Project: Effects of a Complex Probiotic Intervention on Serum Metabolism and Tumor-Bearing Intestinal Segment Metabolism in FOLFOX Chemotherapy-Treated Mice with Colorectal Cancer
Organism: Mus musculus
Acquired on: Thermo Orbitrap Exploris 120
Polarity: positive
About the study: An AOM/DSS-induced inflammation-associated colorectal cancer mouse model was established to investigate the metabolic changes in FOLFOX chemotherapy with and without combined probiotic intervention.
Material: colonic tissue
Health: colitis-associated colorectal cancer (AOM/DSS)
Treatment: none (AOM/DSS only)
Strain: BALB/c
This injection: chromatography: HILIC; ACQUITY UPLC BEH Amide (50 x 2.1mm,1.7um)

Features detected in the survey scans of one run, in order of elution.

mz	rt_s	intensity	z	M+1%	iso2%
251.106	138	9.0e5	-	-	-
70.065	138	4.0e5	-	-	-
160.076	138	4.0e5	-	-	-
204.086	138	3.6e5	-	-	-
177.102	138	1.8e5	-	-	-
336.203	138	1.8e5	-	-	-
222.097	138	1.4e5	-	-	-
244.079	139	1.2e6	1	8	-
260.053	139	3.8e5	-	-	-
182.027	139	3.4e5	-	-	-
328.223	139	2.5e5	-	-	-
323.039	139	2.0e5	-	-	-
574.314	139	1.9e5	-	-	-
570.283	140	9.4e5	1	34	-
332.243	140	6.7e5	-	-	-
187.048	140	2.4e5	-	-	-
304.087	140	1.4e5	-	-	-
592.266	140	1.4e5	-	-	-
572.298	140	1.4e5	-	-	-
320.065	140	1.0e5	-	-	-
161.071	140	8.5e5	-	-	-
546.282	140	4.9e5	-	-	-
104.992	140	3.6e5	-	-	-
141.138	140	2.4e5	-	-	-
200.082	140	2.4e5	-	-	-
181.133	140	1.5e5	-	-	-
177.066	140	1.3e5	-	-	-
200.176	140	1.2e5	-	-	-
203.021	140	1.2e5	-	-	-
126.055	140	1.1e5	-	-	-
207.113	140	1.0e5	-	-	-
184.073	141	1.4e6	1	5	-
524.298	141	8.7e5	1	26	-
259.069	141	7.8e5	1	22	-
112.062	141	5.7e5	-	-	-
621.304	141	3.8e5	-	-	-
401.287	141	2.9e5	-	-	-
263.175	141	2.8e5	-	-	-
217.166	141	2.4e5	-	-	-
268.152	141	2.1e5	-	-	-
203.085	141	1.8e5	-	-	-
402.285	141	1.8e5	-	-	-
211.039	141	1.4e5	-	-	-
187.096	141	1.3e5	-	-	-
356.183	141	1.2e5	-	-	-
216.077	141	1.1e5	-	-	-
318.227	142	1.7e6	-	-	-
122.081	142	1.1e6	-	-	-
103.061	142	5.3e5	-	-	-
238.093	142	3.6e5	-	-	-
224.113	142	2.7e5	-	-	-
155.118	142	2.7e5	-	-	-
326.146	142	2.4e5	-	-	-
158.154	142	2.3e5	-	-	-
151.086	142	2.1e5	-	-	-
330.228	142	1.7e5	-	-	-
204.123	142	1.5e5	-	-	-
137.059	142	1.3e5	-	-	-
146.117	142	1.2e5	-	-	-
479.277	142	1.1e5	-	-	-
495.297	143	6.7e5	1	34	-
140.118	143	6.6e5	-	-	-
114.091	143	3.2e5	-	-	-
522.283	143	1.9e5	-	-	-
123.092	143	1.3e5	-	-	-
266.139	143	2.6e5	-	-	-
224.089	143	2.5e5	-	-	-
227.139	143	1.5e5	-	-	-
175.086	143	1.5e5	-	-	-
160.097	143	1.4e5	-	-	-
199.108	143	1.3e5	-	-	-
141.102	143	1.3e5	-	-	-
288.191	143	1.1e5	-	-	-
144.113	143	1.1e5	-	-	-
158.129	144	7.2e5	1	9	-
112.087	144	3.4e5	-	-	-
548.297	145	5.4e5	-	-	-
251.106	145	3.0e5	-	-	-
564.269	145	2.8e5	-	-	-
170.129	145	2.8e5	-	-	-
302.218	145	2.7e5	-	-	-
144.982	145	1.2e5	-	-	-
73.076	145	1.1e5	-	-	-
262.979	146	1.3e5	-	-	-
78.956	146	1.2e5	-	-	-
240.003	146	1.0e5	-	-	-
601.335	147	1.7e6	-	-	-
227.086	147	1.6e6	-	-	-
639.290	147	6.0e5	-	-	-
130.050	147	2.3e5	-	-	-
118.122	147	1.8e5	-	-	-
144.077	147	1.4e5	-	-	-
341.305	147	1.4e5	-	-	-
165.001	147	1.3e5	-	-	-
170.081	148	1.3e6	1	9	-
302.196	148	9.9e5	1	15	-
243.060	148	9.1e5	-	-	-
581.308	148	2.6e5	-	-	-
157.133	148	1.3e5	-	-	-
198.124	148	1.3e5	-	-	-
223.093	148	1.2e5	-	-	-
100.076	148	1.1e5	-	-	-
244.154	148	8.4e5	-	-	-
89.107	148	7.5e5	-	-	-
248.077	148	5.6e5	-	-	-
90.091	148	5.4e5	-	-	-
102.091	148	5.3e5	-	-	-
210.050	148	2.6e5	-	-	-
286.035	148	2.3e5	-	-	-
111.016	148	2.2e5	-	-	-
256.097	148	2.2e5	-	-	-
314.181	148	2.2e5	-	-	-
156.113	148	1.8e5	-	-	-
185.128	148	1.7e5	-	-	-
115.086	148	1.6e5	-	-	-
226.024	148	1.6e5	-	-	-
256.140	148	1.5e5	-	-	-
71.060	148	9.8e4	-	-	-
146.165	149	1.2e6	-	-	-
72.081	149	1.2e6	-	-	-
84.081	149	6.2e5	-	-	-
366.089	149	4.6e5	-	-	-
99.055	149	4.3e5	-	-	-
116.070	149	3.6e5	-	-	-
270.058	149	3.5e5	-	-	-
156.149	149	3.2e5	-	-	-
103.054	149	2.8e5	-	-	-
144.138	149	2.6e5	-	-	-
153.041	149	2.6e5	-	-	-
245.059	149	2.5e5	-	-	-
206.045	149	2.5e5	-	-	-
344.037	149	2.4e5	-	-	-
206.064	149	2.4e5	-	-	-
225.207	149	2.3e5	-	-	-
89.071	149	2.3e5	-	-	-
264.054	149	2.2e5	-	-	-
74.060	149	2.2e5	-	-	-
149.060	149	2.1e5	-	-	-
134.032	149	2.0e5	-	-	-
244.000	149	1.9e5	-	-	-
159.113	149	1.6e5	-	-	-
207.076	149	1.5e5	-	-	-
372.199	149	1.5e5	-	-	-
227.102	149	1.4e5	-	-	-
98.071	149	1.4e5	-	-	-
395.142	149	1.3e5	-	-	-
141.113	149	1.3e5	-	-	-
289.103	149	1.3e5	-	-	-
117.102	149	1.2e5	-	-	-
106.086	149	1.1e5	-	-	-
420.090	149	1.1e5	-	-	-
92.070	149	1.1e5	-	-	-
198.160	149	1.0e5	-	-	-
555.293	150	1.3e6	-	-	-
585.340	150	1.2e6	-	-	-
573.303	150	9.7e5	-	-	-
567.190	150	6.5e5	-	-	-
85.076	150	5.8e5	-	-	-
589.172	150	4.6e5	-	-	-
407.032	150	4.5e5	-	-	-
391.059	150	4.1e5	-	-	-
274.212	150	3.9e5	-	-	-
228.026	150	3.8e5	-	-	-
192.101	150	3.7e5	-	-	-
328.063	150	3.1e5	-	-	-
382.067	150	2.8e5	-	-	-
153.054	150	2.8e5	-	-	-
605.146	150	2.7e5	-	-	-
342.152	150	2.2e5	-	-	-
426.068	150	1.8e5	-	-	-
410.090	150	1.4e5	-	-	-
171.113	150	1.0e5	-	-	-
595.286	150	6.3e5	-	-	-
408.395	150	2.3e5	-	-	-
215.139	150	2.1e5	-	-	-
320.175	150	2.0e5	-	-	-
314.207	150	1.9e5	-	-	-
407.116	150	1.5e5	-	-	-
154.134	150	1.5e5	-	-	-
170.023	150	1.4e5	-	-	-
145.133	150	1.1e5	-	-	-
197.140	150	1.0e5	-	-	-
173.081	151	1.9e6	1	6	-
559.324	151	1.3e6	-	-	-
294.145	151	1.2e6	-	-	-
85.028	151	1.0e6	-	-	-
85.030	151	9.0e5	-	-	-
270.110	151	8.4e5	-	-	-
71.049	151	5.8e5	-	-	-
337.140	151	3.2e5	-	-	-
316.127	151	3.1e5	-	-	-
332.101	151	2.7e5	-	-	-
275.010	151	2.6e5	-	-	-
347.107	151	2.2e5	-	-	-
236.124	151	2.2e5	-	-	-
150.006	151	2.1e5	-	-	-
225.030	151	2.1e5	-	-	-
342.170	151	2.0e5	-	-	-
269.122	151	2.0e5	-	-	-
584.473	151	1.7e5	-	-	-
